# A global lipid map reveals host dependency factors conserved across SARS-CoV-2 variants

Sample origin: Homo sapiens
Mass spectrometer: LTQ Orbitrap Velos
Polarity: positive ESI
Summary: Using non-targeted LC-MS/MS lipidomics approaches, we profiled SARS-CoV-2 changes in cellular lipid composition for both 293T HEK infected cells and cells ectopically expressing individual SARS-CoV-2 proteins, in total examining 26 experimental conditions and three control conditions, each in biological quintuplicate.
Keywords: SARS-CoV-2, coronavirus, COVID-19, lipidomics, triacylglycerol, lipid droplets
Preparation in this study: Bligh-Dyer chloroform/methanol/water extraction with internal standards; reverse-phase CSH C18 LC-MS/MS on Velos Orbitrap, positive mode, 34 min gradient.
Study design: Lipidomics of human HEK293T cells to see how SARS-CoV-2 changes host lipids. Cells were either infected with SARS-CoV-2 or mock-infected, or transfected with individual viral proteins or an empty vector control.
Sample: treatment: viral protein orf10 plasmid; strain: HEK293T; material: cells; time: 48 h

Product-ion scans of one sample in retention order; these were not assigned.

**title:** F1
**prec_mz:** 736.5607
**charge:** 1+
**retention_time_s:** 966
Mass         Abund
184.112      57
184.785      10
186.173      10
285.286      15
309.195      16
311.205      49
339.257      85
340.380      127
341.377      12
342.385      11
425.441      17
434.369      17
450.479      21
463.334      26
464.424      49
474.219      10
478.424      12
482.514      25
490.424      13
506.268      18
535.445      11
550.739      26
551.527      84
570.879      13
581.621      29
595.453      1000
609.430      16
649.361      14
663.507      30
677.633      42
678.579      302
692.708      12
693.712      12
701.975      15
718.664      354
719.667      76
//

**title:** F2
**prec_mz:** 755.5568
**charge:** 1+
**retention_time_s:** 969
Mass         Abund
95.086       57
107.050      17
109.102      33
184.074      1000
185.077      133
225.222      71
238.797      19
254.285      20
272.298      65
284.304      20
299.261      49
312.257      23
338.928      19
346.337      51
348.077      18
359.332      46
391.704      19
430.937      18
445.279      23
514.460      182
547.661      19
570.548      979
638.452      228
644.549      22
697.524      80
755.563      174
//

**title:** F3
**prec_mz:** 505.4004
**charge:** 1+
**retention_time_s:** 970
Mass         Abund
123.018      50
171.931      18
213.071      68
221.066      97
245.095      57
249.102      23
266.110      17
271.169      64
283.002      124
287.255      73
289.206      26
295.302      18
317.684      53
321.054      83
329.190      34
330.397      33
352.008      80
353.378      89
356.346      89
363.352      122
371.192      292
387.219      15
396.354      62
403.212      47
422.653      45
443.415      64
445.456      133
447.413      88
469.454      78
473.348      114
486.211      167
487.541      493
488.336      488
496.773      1000
497.416      185
//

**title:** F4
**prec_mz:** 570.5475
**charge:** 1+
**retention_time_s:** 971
Mass         Abund
121.125      60
123.088      60
135.064      90
144.171      28
149.105      84
151.182      49
152.962      43
165.189      11
172.126      44
186.194      13
207.204      40
209.252      11
223.140      15
225.236      471
254.270      224
271.338      46
272.335      1000
283.320      15
292.295      10
299.328      18
328.243      147
496.591      123
514.696      21
552.652      12
//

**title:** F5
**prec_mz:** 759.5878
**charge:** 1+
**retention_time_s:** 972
Mass         Abund
184.119      57
185.044      22
281.154      39
283.260      17
340.396      21
341.142      20
430.132      21
447.338      23
465.422      25
495.499      32
504.193      43
521.398      22
563.465      23
567.543      15
570.612      51
571.624      27
572.583      139
573.821      118
574.616      92
611.541      16
621.322      23
635.437      23
671.219      21
685.916      16
697.599      62
699.645      166
700.496      257
701.538      1000
702.499      23
703.731      16
709.751      26
724.468      16
741.623      74
742.435      31
745.306      44
747.583      20
//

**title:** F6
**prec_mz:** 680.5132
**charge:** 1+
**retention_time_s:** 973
Mass         Abund
184.018      1000
185.027      361
186.032      123
606.496      13
624.409      11
662.306      89
663.407      81
//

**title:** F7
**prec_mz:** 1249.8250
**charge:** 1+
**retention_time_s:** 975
Mass         Abund
379.221      20
416.086      70
533.462      48
563.214      26
611.685      84
623.614      72
668.294      40
750.107      81
764.465      196
779.620      137
787.539      352
794.708      21
852.666      130
872.615      84
886.574      119
968.622      48
985.524      75
1002.499     109
1015.935     64
1029.670     151
1045.824     40
1052.698     465
1053.725     1000
1137.894     66
1147.708     211
1168.062     66
1175.698     185
1187.504     98
1189.957     226
1193.637     190
1205.813     16
1216.737     60
1217.979     60
1218.977     165
1221.914     100
//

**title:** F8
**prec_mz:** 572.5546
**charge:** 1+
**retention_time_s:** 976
Mass         Abund
121.080      80
122.094      48
123.033      83
124.046      36
125.086      37
135.118      109
136.151      79
137.119      61
139.121      23
149.137      100
151.109      46
152.164      29
153.114      35
158.119      55
159.174      19
163.139      30
164.177      42
165.170      34
172.212      31
177.161      18
207.202      46
225.167      412
226.189      482
227.254      104
254.264      171
255.264      222
272.294      767
273.283      1000
274.290      235
328.405      56
329.332      132
480.692      19
496.660      24
497.585      153
498.602      89
515.695      24
//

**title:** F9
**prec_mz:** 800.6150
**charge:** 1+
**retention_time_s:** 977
Mass         Abund
91.867       36
96.932       31
124.938      37
142.949      59
146.983      82
163.824      36
175.217      34
184.074      148
229.983      36
234.104      35
271.746      44
322.909      37
332.242      39
339.291      69
340.296      73
343.714      35
381.737      40
459.251      139
460.251      206
461.256      203
470.264      112
471.268      67
532.720      42
617.442      144
668.106      43
675.402      38
712.489      798
713.492      1000
788.083      40
//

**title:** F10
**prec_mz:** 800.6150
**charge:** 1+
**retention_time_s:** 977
Mass         Abund
230.067      11
231.068      24
341.401      10
423.256      11
459.283      117
460.278      228
461.303      266
462.337      30
510.288      10
511.289      42
570.682      42
601.541      20
617.585      38
646.627      24
712.541      1000
713.532      684
740.653      67
741.531      218
763.953      11
781.599      81
782.705      42
//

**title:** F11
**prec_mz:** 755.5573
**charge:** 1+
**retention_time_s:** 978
Mass         Abund
95.086       28
110.926      16
115.937      13
123.116      14
149.948      13
150.856      13
171.038      12
173.141      14
184.044      15
184.074      1000
185.077      109
207.131      15
225.222      48
245.128      14
272.298      39
299.259      33
324.074      14
346.333      27
359.331      32
371.027      14
384.663      14
416.510      13
482.931      13
518.973      15
570.548      563
//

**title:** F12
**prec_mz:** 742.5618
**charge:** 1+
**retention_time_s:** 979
Mass         Abund
162.987      11
184.006      382
248.100      17
311.149      15
312.125      13
346.863      14
357.371      18
364.418      18
379.326      22
434.481      13
435.400      19
442.956      23
450.444      15
453.385      25
459.352      24
478.287      20
494.264      18
504.610      12
542.276      19
559.473      27
564.419      13
570.548      222
571.508      15
595.078      11
596.650      11
597.532      11
604.823      16
606.470      13
618.609      28
652.383      15
683.409      1000
684.462      23
686.861      36
707.926      14
724.764      19
725.585      31
//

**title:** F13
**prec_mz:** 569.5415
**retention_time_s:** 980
Mass         Abund
123.047      125
127.091      35
135.135      214
137.176      95
143.162      20
151.145      72
163.098      105
182.987      19
195.167      51
220.803      56
225.229      917
226.224      100
237.295      44
253.042      168
271.282      1000
283.060      84
299.164      25
311.343      27
313.357      57
326.319      20
327.330      26
328.383      151
344.035      34
405.479      35
496.701      21
513.521      33
550.742      146
551.350      49
//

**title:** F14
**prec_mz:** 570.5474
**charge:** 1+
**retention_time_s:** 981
Mass         Abund
111.120      14
121.158      43
123.129      81
124.119      15
125.130      22
135.141      81
136.091      26
137.132      52
149.043      77
150.193      28
151.161      39
153.186      39
167.217      11
172.222      28
208.259      16
209.196      13
225.183      469
226.233      180
272.316      1000
273.338      436
283.323      16
328.378      123
329.407      42
496.529      119
497.596      94
514.576      21
515.590      27
//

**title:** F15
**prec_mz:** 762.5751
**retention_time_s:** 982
Mass         Abund
183.968      131
189.098      20
195.019      44
298.201      10
426.351      14
431.250      10
434.371      30
477.272      11
480.507      24
482.476      20
509.731      31
522.364      11
550.326      30
551.486      16
568.652      14
571.660      43
572.604      19
575.399      10
577.578      137
579.335      26
590.555      32
621.668      104
628.526      23
641.859      23
704.451      1000
705.325      64
732.126      20
745.542      22
//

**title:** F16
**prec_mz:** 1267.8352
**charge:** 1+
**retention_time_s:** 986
Mass         Abund
275.059      219
636.714      230
641.560      241
726.769      78
731.762      91
815.497      61
855.383      251
873.518      525
875.691      73
899.664      687
929.537      294
961.862      73
978.557      143
989.911      80
1035.850     121
1043.908     93
1051.813     166
1090.510     94
1107.531     235
1120.499     112
1135.754     226
1163.628     602
1185.652     335
1191.163     272
1191.801     868
1193.707     272
1194.525     143
1207.066     181
1208.683     191
1211.079     1000
1212.028     488
1223.832     160
1232.465     285
1234.566     75
1249.641     85
1250.406     120
//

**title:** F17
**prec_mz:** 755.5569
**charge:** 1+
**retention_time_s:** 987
Mass         Abund
122.156      20
184.074      1000
185.077      168
197.232      27
272.297      37
312.255      24
324.037      28
324.116      22
339.131      25
342.083      22
570.548      500
580.843      25
659.981      23
677.467      25
//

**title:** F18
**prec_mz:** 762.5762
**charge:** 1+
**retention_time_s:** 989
Mass         Abund
184.077      120
185.007      11
337.297      30
452.353      15
489.238      10
491.344      31
506.260      15
550.335      60
554.482      16
563.625      99
566.371      12
577.492      128
579.601      30
583.869      43
590.648      10
617.687      10
621.502      1000
675.568      13
680.018      11
701.466      12
702.436      66
703.507      89
704.588      117
716.304      13
719.093      12
723.409      32
724.550      22
726.576      13
727.561      12
731.931      23
732.663      52
733.349      23
744.743      12
745.570      16
//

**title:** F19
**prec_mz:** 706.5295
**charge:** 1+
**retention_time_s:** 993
Mass         Abund
125.000      16
184.074      1000
184.103      14
185.077      277
186.078      121
//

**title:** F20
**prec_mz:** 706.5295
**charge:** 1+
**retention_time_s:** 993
Mass         Abund
183.988      1000
184.981      315
186.014      134
565.492      22
688.521      17
706.528      17
//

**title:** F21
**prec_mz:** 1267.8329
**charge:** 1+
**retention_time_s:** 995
Mass         Abund
463.224      170
665.506      120
675.610      52
724.596      91
726.835      71
731.608      98
820.664      110
821.687      106
834.522      24
919.542      260
929.476      222
933.537      123
962.809      20
976.631      67
1023.609     13
1056.709     75
1097.021     291
1122.004     187
1135.869     136
1153.451     17
1155.153     140
1173.793     184
1191.996     420
1193.849     89
1199.488     26
1206.084     62
1208.066     76
1209.120     101
1209.933     30
1210.839     583
1211.955     1000
1218.111     28
1231.644     245
1233.398     103
//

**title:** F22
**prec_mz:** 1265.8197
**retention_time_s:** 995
Mass         Abund
535.297      258
550.569      195
636.586      242
639.420      183
668.921      485
694.332      233
759.637      393
785.592      454
876.890      228
897.703      126
931.872      749
1038.772     246
1039.642     607
1053.764     1000
1054.933     769
1068.716     430
1095.578     500
1103.048     122
1110.507     293
1121.767     241
1139.762     357
1149.851     433
1151.968     240
1152.568     201
1174.026     215
1177.890     371
1180.609     190
1181.579     238
1189.954     177
1192.093     216
1205.823     604
1209.175     170
1210.006     336
1221.026     439
1229.625     652
1238.031     139
//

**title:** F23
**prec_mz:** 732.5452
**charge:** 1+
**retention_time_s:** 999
Mass         Abund
184.034      1000
185.014      288
186.071      127
//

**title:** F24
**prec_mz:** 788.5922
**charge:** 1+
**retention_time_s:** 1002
Mass         Abund
184.039      267
198.934      169
289.318      50
369.294      58
450.409      67
476.396      216
493.793      74
497.333      42
516.924      56
533.461      47
544.371      58
552.558      44
561.453      43
575.681      47
577.993      44
589.602      278
601.533      79
602.375      55
603.501      1000
605.947      67
647.512      379
701.540      129
704.426      77
706.405      71
727.900      199
728.564      567
729.590      495
730.597      906
732.368      51
752.657      117
753.563      85
754.502      88
756.607      144
770.176      152
770.781      364
771.524      194
//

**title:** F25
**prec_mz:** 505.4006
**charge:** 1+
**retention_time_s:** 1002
Mass         Abund
183.195      134
228.240      188
233.166      171
243.141      221
269.168      126
299.218      83
305.026      137
311.085      263
329.350      78
355.822      390
361.440      350
362.275      186
375.269      143
377.959      179
379.443      288
380.344      216
401.352      98
403.404      169
413.373      289
415.408      175
429.123      257
431.396      451
433.292      221
437.405      256
443.459      128
445.393      442
461.691      105
469.417      276
470.391      200
473.468      158
477.800      275
486.486      106
487.540      888
488.333      867
489.075      152
496.965      1000
//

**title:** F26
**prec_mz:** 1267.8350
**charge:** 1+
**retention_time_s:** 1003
Mass         Abund
624.281      95
752.733      241
753.789      422
758.708      74
826.671      41
835.526      83
875.560      217
885.540      133
899.793      44
936.707      194
964.251      101
985.614      223
1029.466     142
1040.070     84
1041.726     1000
1042.918     178
1097.716     715
1124.455     193
1135.411     403
1153.487     191
1154.236     98
1181.923     354
1185.847     59
1194.052     239
1195.353     298
1207.670     114
1209.480     31
1210.864     112
1248.857     243
//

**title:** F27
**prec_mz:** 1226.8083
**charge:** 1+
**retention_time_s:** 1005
Mass         Abund
293.117      10
875.475      26
899.593      20
929.707      11
931.518      53
984.994      11
985.636      59
1039.938     17
1041.491     351
1095.290     11
1096.330     70
1097.511     708
1098.281     19
1151.508     20
1152.291     72
1153.557     1000
1154.335     34
1154.994     14
1209.717     11
//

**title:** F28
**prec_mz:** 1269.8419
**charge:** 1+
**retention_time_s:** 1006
Mass         Abund
513.327      22
636.158      97
735.517      26
764.254      205
820.340      114
820.943      56
841.265      103
868.697      111
875.762      71
905.552      144
929.103      340
930.580      34
931.686      84
932.875      58
933.629      69
935.353      202
956.763      56
963.097      141
967.742      29
985.888      180
986.542      196
987.351      46
992.873      190
1041.907     95
1042.757     1000
1043.753     145
1096.129     78
1097.784     170
1098.724     303
1099.485     161
1154.654     89
1155.898     497
1195.026     20
1209.645     116
1225.699     42
1252.943     73
//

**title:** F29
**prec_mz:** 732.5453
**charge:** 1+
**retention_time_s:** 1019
Mass         Abund
184.029      1000
185.020      268
186.030      123
591.563      20
672.558      20
673.537      21
//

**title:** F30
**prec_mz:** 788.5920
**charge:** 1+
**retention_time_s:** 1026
Mass         Abund
184.144      137
238.248      28
309.179      25
323.159      21
330.341      21
339.217      38
441.066      26
460.080      22
476.115      34
492.248      26
506.094      21
534.833      33
547.467      21
558.783      21
577.602      111
589.741      116
601.845      24
603.602      461
605.462      23
646.693      29
647.556      1000
696.722      28
704.690      29
706.380      35
712.437      27
713.679      22
726.573      39
728.514      60
729.766      63
730.711      550
744.524      22
745.536      73
754.829      23
755.492      21
770.700      75
771.669      183
//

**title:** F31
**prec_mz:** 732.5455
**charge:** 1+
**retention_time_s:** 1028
Mass         Abund
184.052      1000
185.023      301
186.043      139
478.380      30
482.425      21
495.346      11
496.464      11
591.799      18
714.770      11
//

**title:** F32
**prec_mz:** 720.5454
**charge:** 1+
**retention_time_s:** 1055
Mass         Abund
125.000      11
184.074      1000
184.098      21
185.077      278
186.078      119
720.545      89
//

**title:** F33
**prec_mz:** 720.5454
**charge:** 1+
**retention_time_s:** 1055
Mass         Abund
184.048      1000
185.055      285
186.039      117
596.526      58
702.749      27
//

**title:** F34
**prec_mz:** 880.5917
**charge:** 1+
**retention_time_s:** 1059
Mass         Abund
103.919      61
125.158      65
158.940      72
247.974      66
294.141      92
299.324      65
319.278      76
322.297      75
363.867      74
465.236      129
509.209      118
580.988      61
610.359      68
662.660      67
784.313      72
793.476      1000
820.523      149
866.504      62
//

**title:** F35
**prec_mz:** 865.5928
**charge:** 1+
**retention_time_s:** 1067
Mass         Abund
283.338      43
304.999      88
388.369      49
467.493      39
480.500      38
487.120      34
490.319      81
500.420      66
538.339      60
579.428      81
580.202      106
582.245      92
609.448      70
662.909      48
679.601      118
680.676      1000
698.451      63
707.152      45
724.415      192
740.690      33
763.630      50
767.178      35
772.797      42
779.769      45
780.575      184
782.131      27
783.543      120
792.807      32
796.561      71
805.396      384
806.509      172
807.750      48
826.717      32
833.994      111
847.925      109
848.793      145
//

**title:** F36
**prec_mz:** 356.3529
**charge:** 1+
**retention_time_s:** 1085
Mass         Abund
106.076      231
140.101      434
197.205      290
236.280      1000
256.182      894
297.917      201
311.193      611
//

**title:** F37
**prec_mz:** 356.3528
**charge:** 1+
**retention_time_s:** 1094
Mass         Abund
88.102       503
97.063       41
106.086      142
114.110      58
177.121      159
192.166      49
249.255      65
320.112      49
356.349      1000
//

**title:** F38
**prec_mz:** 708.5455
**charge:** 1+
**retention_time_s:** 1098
Mass         Abund
125.000      12
184.045      12
184.053      16
184.074      1000
185.077      262
186.078      123
708.543      11
//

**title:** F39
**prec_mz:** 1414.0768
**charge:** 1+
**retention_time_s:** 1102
Mass         Abund
705.649      35
706.626      575
707.610      1000
708.607      525
720.599      86
721.616      135
722.594      90
792.591      16
793.667      15
889.644      29
890.686      46
891.689      63
1355.112     42
//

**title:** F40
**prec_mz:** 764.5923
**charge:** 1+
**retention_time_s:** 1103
Mass         Abund
184.126      114
236.260      12
337.403      11
451.266      10
482.264      11
524.459      19
577.544      13
578.988      43
579.669      69
581.735      13
591.563      20
622.671      47
623.666      1000
705.101      27
706.579      720
728.706      16
734.179      16
746.668      147
747.594      12
//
